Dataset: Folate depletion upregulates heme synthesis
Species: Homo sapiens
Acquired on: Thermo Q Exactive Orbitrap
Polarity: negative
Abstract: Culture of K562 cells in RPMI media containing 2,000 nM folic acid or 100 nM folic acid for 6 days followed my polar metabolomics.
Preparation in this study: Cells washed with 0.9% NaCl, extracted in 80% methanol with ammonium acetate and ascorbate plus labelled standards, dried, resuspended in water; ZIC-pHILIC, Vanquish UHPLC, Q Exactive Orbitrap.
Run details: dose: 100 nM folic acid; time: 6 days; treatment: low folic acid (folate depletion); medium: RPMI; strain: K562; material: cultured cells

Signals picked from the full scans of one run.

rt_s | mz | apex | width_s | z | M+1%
920 | 90.971 | 3.3e5 | 22 | - | -
924 | 122.967 | 1.5e5 | 149 | - | -
928 | 96.977 | 8.0e4 | 210 | - | -
931 | 143.108 | 2.3e5 | 39 | - | -
937 | 90.971 | 3.8e5 | 18 | - | -
942 | 94.993 | 2.1e5 | 20 | - | -
950 | 135.030 | 7.2e5 | 15 | - | -
950 | 100.986 | 1.8e5 | 149 | - | -
955 | 90.971 | 3.4e5 | 15 | - | -
959 | 94.993 | 2.5e5 | 11 | - | -
961 | 156.943 | 2.5e5 | 260 | - | -
968 | 143.108 | 2.2e5 | 20 | - | -
970 | 90.971 | 3.5e5 | 57 | - | -
990 | 135.030 | 6.8e5 | 11 | - | -
990 | 94.993 | 2.6e5 | 31 | - | -
992 | 156.960 | 1.1e5 | 20 | - | -
996 | 94.993 | 2.6e5 | 7 | - | -
998 | 143.108 | 2.3e5 | 18 | - | -
998 | 186.004 | 9.4e4 | 9 | - | -
998 | 114.020 | 8.3e4 | 15 | - | -
1001 | 105.019 | 1.9e5 | 214 | - | -
1005 | 94.993 | 3.1e5 | 13 | - | -
1007 | 143.108 | 2.7e5 | 15 | - | -
1018 | 406.902 | 1.6e5 | 178 | - | -
1018 | 314.886 | 1.0e5 | 170 | - | -
1019 | 328.925 | 2.1e5 | 188 | - | -
1020 | 135.030 | 5.9e5 | 26 | - | -
1025 | 94.993 | 3.3e5 | 18 | - | -
1031 | 143.108 | 2.4e5 | 24 | - | -
1047 | 90.971 | 3.2e5 | 11 | - | -
1047 | 254.919 | 1.4e5 | 179 | - | -
1049 | 143.108 | 2.4e5 | 39 | - | -
1051 | 94.993 | 3.6e5 | 9 | - | -
1055 | 90.971 | 3.1e5 | 7 | - | -
1057 | 250.947 | 1.9e5 | 172 | - | -
1057 | 154.960 | 1.1e5 | 164 | - | -
1062 | 135.030 | 5.0e5 | 9 | - | -
1064 | 90.971 | 3.2e5 | 20 | - | -
1068 | 94.993 | 3.6e5 | 15 | - | -
1068 | 172.970 | 1.2e5 | 162 | - | -
